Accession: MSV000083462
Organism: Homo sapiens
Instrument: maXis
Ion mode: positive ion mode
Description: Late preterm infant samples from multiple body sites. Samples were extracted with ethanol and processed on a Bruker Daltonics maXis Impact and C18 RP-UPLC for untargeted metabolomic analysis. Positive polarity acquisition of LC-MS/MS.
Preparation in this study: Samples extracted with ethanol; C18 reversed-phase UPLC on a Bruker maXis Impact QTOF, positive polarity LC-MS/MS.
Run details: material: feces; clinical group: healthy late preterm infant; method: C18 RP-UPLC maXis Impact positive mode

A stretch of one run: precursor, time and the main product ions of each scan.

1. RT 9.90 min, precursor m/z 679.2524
[337.1046, 46]
[338.1092, 9]
[365.1365, 100]
[366.1397, 22]

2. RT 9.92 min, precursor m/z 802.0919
[87.0453, 11]
[99.0809, 11]
[115.0755, 30]
[117.0911, 41]
[157.1056, 12]
[157.1219, 19]
[175.1328, 33]
[186.1251, 13]
[233.1747, 20]
[313.1995, 9]
[331.2094, 10]
[389.2510, 27]
[447.2935, 38]
[503.3162, 10]
[505.3358, 32]
[561.3592, 9]
[563.3760, 24]
[621.4201, 26]
[679.4607, 24]
[737.5020, 20]
[795.5424, 11]
[800.5398, 100]

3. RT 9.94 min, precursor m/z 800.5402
[87.0446, 11]
[99.0805, 8]
[108.0870, 6]
[115.0756, 15]
[117.0911, 24]
[157.1214, 15]
[175.1328, 17]
[186.1259, 6]
[233.1747, 11]
[331.2078, 6]
[387.2389, 5]
[389.2493, 14]
[447.2931, 17]
[505.3367, 17]
[563.3754, 17]
[621.4213, 12]
[622.4223, 6]
[679.4590, 14]
[680.4645, 6]
[737.5061, 12]
[795.5419, 7]
[800.5398, 100]

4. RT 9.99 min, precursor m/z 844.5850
[99.0811, 2]
[117.0909, 6]
[157.1040, 3]
[157.1218, 4]
[175.1329, 5]
[186.1244, 6]
[215.1450, 2]
[233.1738, 2]
[244.1669, 2]
[331.2117, 2]
[389.2528, 6]
[447.2939, 7]
[448.2986, 2]
[505.3352, 5]
[506.3413, 2]
[563.3757, 5]
[621.4199, 6]
[622.4222, 2]
[679.4612, 7]
[737.5009, 4]
[795.5428, 4]
[844.5837, 100]

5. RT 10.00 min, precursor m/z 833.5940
[99.0808, 36]
[108.0869, 26]
[115.0754, 36]
[117.0912, 100]
[157.1220, 45]
[175.1334, 91]
[186.1242, 37]
[215.1487, 19]
[233.1752, 51]
[313.1984, 20]
[371.2401, 18]
[389.2502, 51]
[447.2921, 76]
[505.3348, 67]
[506.3387, 18]
[563.3764, 56]
[621.4176, 47]
[622.4238, 21]
[679.4579, 46]
[680.4641, 18]
[737.5029, 42]
[795.5453, 34]

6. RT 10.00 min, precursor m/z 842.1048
[99.0816, 37]
[115.0757, 29]
[117.0912, 100]
[157.1039, 36]
[157.1217, 37]
[175.1333, 96]
[186.1244, 48]
[215.1475, 26]
[233.1745, 48]
[331.2070, 27]
[389.2492, 60]
[447.2927, 84]
[505.3341, 74]
[506.3372, 25]
[563.3771, 73]
[621.4179, 76]
[622.4223, 26]
[679.4611, 48]
[680.4598, 25]
[737.5002, 62]
[738.5093, 25]
[795.5427, 40]

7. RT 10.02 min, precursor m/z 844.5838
[99.0808, 2]
[115.0757, 2]
[117.0911, 6]
[157.1038, 3]
[157.1226, 3]
[175.1337, 6]
[186.1245, 5]
[233.1748, 3]
[389.2494, 7]
[447.2931, 8]
[448.2965, 2]
[505.3350, 8]
[506.3378, 2]
[563.3764, 8]
[564.3797, 2]
[621.4178, 7]
[622.4223, 3]
[679.4618, 6]
[737.5018, 5]
[738.5103, 2]
[795.5458, 4]
[844.5834, 100]

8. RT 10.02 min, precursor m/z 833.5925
[99.0806, 26]
[115.0755, 38]
[117.0915, 100]
[157.1050, 30]
[157.1218, 43]
[175.1334, 80]
[186.1242, 36]
[233.1762, 55]
[291.2155, 18]
[313.1999, 20]
[331.2099, 20]
[389.2514, 58]
[447.2928, 64]
[505.3352, 56]
[563.3765, 62]
[621.4192, 47]
[622.4219, 24]
[679.4594, 51]
[680.4636, 21]
[737.5024, 34]
[738.5064, 17]
[795.5428, 33]

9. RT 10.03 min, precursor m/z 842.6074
[99.0802, 31]
[115.0754, 27]
[117.0915, 81]
[157.1047, 32]
[157.1221, 53]
[175.1329, 67]
[186.1244, 48]
[215.1448, 29]
[233.1751, 47]
[331.2087, 24]
[389.2511, 68]
[447.2928, 77]
[505.3338, 78]
[563.3781, 100]
[564.3797, 29]
[621.4192, 80]
[622.4205, 26]
[679.4611, 70]
[680.4661, 24]
[737.5005, 65]
[738.5028, 28]
[795.5440, 39]

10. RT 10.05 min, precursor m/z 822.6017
[87.0451, 41]
[99.0810, 29]
[101.0966, 9]
[108.0864, 79]
[115.0761, 47]
[116.0780, 6]
[117.0913, 89]
[118.0951, 8]
[137.1071, 24]
[157.1228, 41]
[159.1370, 7]
[166.1287, 20]
[175.1331, 100]
[176.1363, 11]
[215.1654, 8]
[233.1758, 40]
[291.2161, 13]
[309.2287, 8]
[349.2589, 6]
[367.2703, 12]
[425.3111, 9]
[483.3544, 7]

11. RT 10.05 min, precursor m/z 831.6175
[99.0807, 32]
[115.0754, 47]
[117.0913, 100]
[157.1048, 23]
[157.1228, 45]
[175.1326, 80]
[186.1238, 37]
[233.1748, 45]
[313.1994, 19]
[331.2096, 23]
[389.2510, 62]
[447.2928, 79]
[505.3345, 63]
[563.3770, 59]
[564.3803, 19]
[621.4185, 58]
[679.4603, 52]
[680.4641, 19]
[737.5012, 51]
[795.5458, 30]
[829.5647, 22]
[830.0576, 20]

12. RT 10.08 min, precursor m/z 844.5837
[99.0806, 2]
[117.0913, 6]
[157.1042, 3]
[157.1222, 3]
[175.1332, 4]
[186.1243, 4]
[215.1454, 2]
[233.1746, 3]
[331.2101, 2]
[389.2522, 6]
[447.2939, 7]
[505.3346, 7]
[506.3385, 2]
[563.3770, 6]
[621.4200, 7]
[622.4206, 2]
[679.4600, 6]
[680.4645, 2]
[737.5024, 5]
[738.5065, 2]
[795.5466, 4]
[844.5837, 100]

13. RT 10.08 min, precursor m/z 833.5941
[99.0809, 27]
[115.0757, 44]
[117.0915, 100]
[157.1045, 30]
[157.1220, 45]
[175.1337, 79]
[186.1246, 35]
[233.1747, 54]
[313.1999, 27]
[331.2132, 20]
[389.2508, 59]
[447.2937, 72]
[505.3347, 59]
[563.3762, 62]
[621.4186, 62]
[622.4227, 22]
[679.4612, 53]
[680.4663, 22]
[737.5034, 48]
[795.5439, 32]
[830.0609, 32]
[830.5652, 21]

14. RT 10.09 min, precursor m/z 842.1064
[99.0811, 33]
[115.0757, 36]
[117.0911, 87]
[157.1048, 35]
[157.1216, 48]
[175.1334, 83]
[186.1249, 56]
[215.1459, 32]
[233.1750, 52]
[389.2520, 74]
[447.2932, 90]
[448.2949, 26]
[505.3344, 93]
[563.3774, 84]
[564.3799, 32]
[621.4191, 100]
[622.4227, 32]
[679.4615, 73]
[680.4648, 31]
[737.5027, 61]
[738.5034, 27]
[795.5441, 52]

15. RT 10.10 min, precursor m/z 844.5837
[99.0807, 2]
[117.0909, 5]
[157.1042, 3]
[157.1216, 3]
[175.1328, 5]
[186.1248, 4]
[215.1454, 2]
[233.1752, 2]
[389.2506, 5]
[447.2922, 8]
[505.3347, 7]
[506.3365, 2]
[563.3776, 7]
[564.3828, 2]
[621.4167, 7]
[679.4598, 6]
[680.4615, 2]
[737.5014, 6]
[738.5058, 2]
[795.5428, 4]
[796.5486, 2]
[844.5834, 100]

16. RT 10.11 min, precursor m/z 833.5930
[99.0803, 25]
[115.0751, 37]
[117.0918, 100]
[157.1051, 33]
[157.1219, 46]
[175.1327, 83]
[186.1246, 34]
[233.1744, 50]
[313.1991, 22]
[389.2520, 58]
[447.2923, 76]
[505.3349, 69]
[563.3768, 55]
[564.3807, 18]
[621.4194, 57]
[679.4606, 47]
[680.4631, 21]
[737.5037, 43]
[795.5443, 30]
[830.0627, 64]
[830.5637, 40]
[831.0651, 22]

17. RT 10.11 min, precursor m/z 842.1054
[99.0806, 35]
[115.0753, 37]
[117.0916, 87]
[157.1042, 42]
[157.1228, 42]
[175.1333, 96]
[186.1241, 54]
[233.1748, 48]
[331.2096, 28]
[389.2513, 84]
[447.2927, 99]
[505.3336, 100]
[506.3409, 32]
[563.3773, 88]
[564.3821, 31]
[621.4188, 82]
[622.4236, 26]
[679.4590, 82]
[680.4660, 32]
[737.5037, 77]
[795.5435, 59]
[796.5503, 27]

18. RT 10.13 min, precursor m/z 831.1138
[87.0449, 12]
[99.0812, 23]
[115.0753, 27]
[117.0912, 55]
[157.1062, 20]
[157.1219, 30]
[175.1330, 52]
[186.1240, 17]
[233.1743, 29]
[313.1983, 14]
[331.2088, 16]
[389.2516, 36]
[447.2929, 46]
[505.3348, 45]
[563.3762, 34]
[564.3792, 13]
[621.4199, 36]
[622.4221, 14]
[679.4595, 33]
[737.5007, 27]
[795.5454, 22]
[829.5607, 100]

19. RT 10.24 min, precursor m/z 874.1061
[99.0811, 3]
[115.0762, 3]
[117.0911, 6]
[157.1038, 3]
[157.1218, 4]
[175.1324, 6]
[186.1248, 5]
[233.1750, 3]
[389.2513, 6]
[447.2931, 10]
[505.3353, 8]
[563.3748, 9]
[564.3771, 3]
[621.4187, 9]
[622.4233, 3]
[679.4604, 8]
[737.5052, 8]
[738.5045, 3]
[795.5449, 6]
[853.5853, 4]
[872.5985, 15]
[874.1050, 100]

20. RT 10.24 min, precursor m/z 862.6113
[99.0809, 33]
[108.0869, 21]
[115.0757, 48]
[117.0916, 100]
[157.1037, 32]
[157.1230, 59]
[175.1328, 79]
[186.1235, 35]
[233.1759, 47]
[291.2162, 21]
[389.2489, 47]
[447.2931, 68]
[505.3337, 62]
[563.3766, 69]
[621.4197, 56]
[622.4219, 20]
[679.4609, 43]
[737.5025, 44]
[738.5067, 20]
[795.5405, 32]
[853.5805, 23]
[859.0844, 23]

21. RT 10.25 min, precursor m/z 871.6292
[99.0811, 31]
[115.0751, 40]
[117.0911, 100]
[157.1051, 29]
[157.1228, 57]
[175.1336, 98]
[186.1239, 57]
[215.1454, 33]
[233.1748, 60]
[273.1874, 32]
[331.2102, 30]
[389.2510, 72]
[447.2925, 87]
[505.3346, 86]
[563.3773, 82]
[564.3828, 30]
[621.4175, 73]
[622.4216, 29]
[679.4611, 82]
[737.5000, 71]
[795.5391, 54]
[853.5867, 39]

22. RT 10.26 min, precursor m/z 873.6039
[99.0811, 3]
[117.0912, 7]
[157.1044, 4]
[157.1222, 4]
[175.1324, 6]
[186.1246, 5]
[215.1453, 4]
[233.1744, 3]
[331.2102, 2]
[389.2506, 6]
[447.2935, 8]
[505.3347, 8]
[563.3759, 8]
[621.4191, 8]
[622.4230, 3]
[679.4598, 8]
[680.4645, 2]
[737.5026, 6]
[738.5082, 3]
[795.5447, 6]
[853.5865, 3]
[873.6053, 100]

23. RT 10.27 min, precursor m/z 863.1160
[99.0810, 23]
[108.0866, 22]
[115.0756, 40]
[117.0915, 100]
[157.1058, 30]
[157.1220, 45]
[175.1334, 80]
[186.1243, 21]
[215.1466, 17]
[233.1759, 48]
[331.2105, 17]
[389.2512, 51]
[447.2923, 58]
[505.3339, 54]
[563.3776, 52]
[564.3802, 18]
[621.4187, 46]
[679.4603, 48]
[737.5020, 36]
[795.5449, 31]
[853.5851, 22]
[859.5828, 17]

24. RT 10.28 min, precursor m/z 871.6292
[99.0813, 31]
[115.0759, 36]
[117.0911, 91]
[157.1041, 46]
[157.1220, 46]
[175.1329, 85]
[186.1250, 58]
[215.1458, 39]
[233.1752, 66]
[389.2516, 68]
[447.2943, 100]
[505.3353, 86]
[563.3770, 97]
[564.3799, 30]
[621.4186, 91]
[622.4218, 29]
[679.4610, 85]
[680.4625, 31]
[737.5046, 68]
[738.5065, 30]
[795.5433, 67]
[853.5848, 45]

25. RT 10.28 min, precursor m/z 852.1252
[87.0446, 32]
[99.0806, 30]
[101.0963, 9]
[108.0860, 75]
[115.0757, 44]
[117.0918, 100]
[118.0955, 7]
[137.1077, 33]
[157.1232, 49]
[158.1273, 9]
[159.1377, 12]
[166.1286, 15]
[173.1172, 7]
[175.1339, 87]
[176.1377, 8]
[195.1494, 8]
[204.1508, 9]
[215.1635, 8]
[233.1742, 52]
[291.2158, 21]
[309.2295, 10]
[367.2693, 13]

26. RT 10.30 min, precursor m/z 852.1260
[87.0448, 34]
[99.0814, 29]
[101.0969, 10]
[108.0867, 63]
[115.0750, 39]
[117.0913, 100]
[118.0948, 7]
[137.1073, 37]
[157.1225, 53]
[159.1365, 6]
[166.1281, 24]
[175.1327, 85]
[176.1375, 10]
[195.1490, 10]
[204.1531, 10]
[215.1648, 6]
[233.1749, 46]
[291.2179, 19]
[309.2271, 7]
[349.2566, 8]
[367.2693, 14]
[425.3179, 6]

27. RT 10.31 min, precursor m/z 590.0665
[154.0574, 5]
[155.0780, 8]
[174.0721, 18]
[175.0705, 5]
[203.0925, 13]
[209.0331, 4]
[232.1153, 12]
[233.1133, 4]
[249.0624, 11]
[251.0589, 4]
[261.1322, 4]
[305.0884, 4]
[307.1044, 6]
[365.1461, 5]
[389.2568, 6]
[423.1952, 5]
[438.2881, 5]
[447.2928, 7]
[505.3333, 8]
[539.2719, 4]
[563.3744, 6]
[590.0663, 100]

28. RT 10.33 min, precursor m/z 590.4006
[117.0922, 4]
[174.0738, 11]
[175.0706, 6]
[203.0931, 10]
[209.0320, 7]
[232.1133, 7]
[233.1137, 4]
[247.0454, 4]
[249.0593, 9]
[251.0580, 4]
[261.1335, 7]
[262.1335, 4]
[307.1089, 5]
[365.1468, 5]
[389.2554, 6]
[438.2955, 4]
[447.2903, 6]
[481.2275, 4]
[505.3383, 5]
[539.2709, 6]
[563.3727, 9]
[590.4000, 100]

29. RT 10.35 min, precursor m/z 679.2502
[280.2614, 3]
[337.1046, 45]
[338.1096, 11]
[365.1360, 100]
[366.1408, 22]
[367.1417, 4]
[435.2826, 6]
[590.4731, 4]
[664.6229, 4]
[677.5079, 50]

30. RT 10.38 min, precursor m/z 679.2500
[262.2546, 4]
[280.2621, 4]
[298.2763, 3]
[337.1050, 46]
[338.1080, 12]
[365.1359, 100]
[366.1385, 26]
[367.1408, 3]
[435.2831, 4]
[664.6219, 10]
[677.5095, 24]
